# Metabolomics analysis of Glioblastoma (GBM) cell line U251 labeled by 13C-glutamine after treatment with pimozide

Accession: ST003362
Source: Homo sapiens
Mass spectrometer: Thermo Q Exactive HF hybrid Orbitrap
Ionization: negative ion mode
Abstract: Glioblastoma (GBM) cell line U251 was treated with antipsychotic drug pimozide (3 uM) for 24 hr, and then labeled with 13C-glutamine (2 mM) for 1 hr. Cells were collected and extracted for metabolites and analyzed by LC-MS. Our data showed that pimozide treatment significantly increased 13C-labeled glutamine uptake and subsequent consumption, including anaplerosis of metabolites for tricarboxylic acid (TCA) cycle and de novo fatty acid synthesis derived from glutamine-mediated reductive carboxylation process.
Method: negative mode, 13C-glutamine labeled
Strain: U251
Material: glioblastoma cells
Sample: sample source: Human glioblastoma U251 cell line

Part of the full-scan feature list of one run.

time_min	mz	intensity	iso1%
1.22	168.858	1.7e5	-
1.22	136.910	5.0e5	-
1.22	186.856	3.9e5	-
1.22	179.841	3.8e5	-
1.22	264.952	2.7e5	-
1.22	535.036	2.6e5	-
1.22	170.893	2.1e5	-
1.23	126.881	8.3e5	-
1.23	196.028	3.8e5	-
1.23	216.909	3.1e5	-
1.23	504.943	2.2e5	-
1.23	503.011	2.1e5	-
1.23	308.978	1.8e5	-
1.23	128.878	5.4e5	-
1.23	164.957	2.6e5	-
1.23	214.873	1.6e5	-
1.23	214.048	1.6e5	-
1.23	234.859	1.5e5	-
1.23	188.853	1.5e5	-
1.23	204.944	1.4e5	-
1.23	146.939	5.3e5	-
1.23	157.863	3.7e5	-
1.23	181.838	3.0e5	-
1.24	125.873	5.0e5	-
1.24	127.870	3.1e5	-
1.24	351.940	2.0e5	-
1.24	138.907	1.7e5	-
1.24	361.895	2.3e5	-
1.24	391.953	2.2e5	-
1.24	97.959	2.2e5	-
1.24	275.053	2.0e5	-
1.24	369.968	5.5e5	-
1.24	304.044	3.4e5	-
1.24	309.955	1.6e5	-
1.24	245.979	2.0e5	-
1.24	264.108	1.8e5	-
1.24	379.082	1.5e5	-
1.24	329.959	1.3e5	-
1.24	199.873	1.3e5	-
1.25	189.088	1.6e5	-
1.25	247.976	1.5e5	-
1.25	283.078	5.1e5	-
1.25	219.958	2.2e5	-
1.25	544.094	1.3e5	-
1.25	545.006	1.2e5	-
1.25	546.092	1.1e5	-
1.25	343.091	5.6e5	-
1.25	534.138	5.3e5	13
1.25	359.108	4.4e5	-
1.25	228.040	4.4e5	-
1.25	425.051	2.3e5	-
1.25	246.109	2.2e5	-
1.25	223.997	2.1e5	-
1.25	415.022	2.1e5	-
1.25	413.025	1.9e5	-
1.25	395.084	1.7e5	-
1.25	285.997	1.6e5	-
1.25	556.121	1.6e5	-
1.25	72.993	1.4e5	-
1.25	359.061	1.4e5	-
1.25	373.037	1.3e5	-
1.25	306.041	1.2e5	-
1.25	133.992	1.2e5	-
1.25	163.025	8.0e5	-
1.25	283.113	4.8e5	-
1.25	261.131	4.7e5	-
1.25	359.105	4.7e5	-
1.25	274.104	3.6e5	-
1.25	145.999	2.3e5	-
1.25	417.062	2.2e5	-
1.25	486.136	2.1e5	-
1.25	403.069	1.6e5	-
1.25	371.041	1.5e5	-
1.25	214.023	1.5e5	-
1.25	613.047	1.5e5	-
1.25	266.088	1.5e5	-
1.25	619.204	1.4e5	-
1.25	127.015	1.2e5	-
1.25	211.995	1.0e6	17
1.25	133.014	5.4e5	-
1.25	112.052	5.0e5	-
1.25	241.926	4.4e5	-
1.25	185.057	3.5e5	-
1.25	288.055	3.1e5	-
1.25	512.150	3.0e5	-
1.25	131.059	2.7e5	-
1.25	559.246	2.4e5	-
1.25	690.317	1.9e5	-
1.25	617.206	1.9e5	-
1.25	177.004	1.8e5	-
1.25	488.133	1.6e5	-
1.25	205.992	1.5e5	-
1.25	154.982	1.3e5	-
1.25	99.020	1.3e5	-
1.25	145.014	1.1e5	-
1.26	239.928	6.2e5	-
1.26	536.068	3.4e5	-
1.26	159.011	2.7e5	-
1.26	167.002	2.6e5	-
1.26	329.044	2.0e5	-
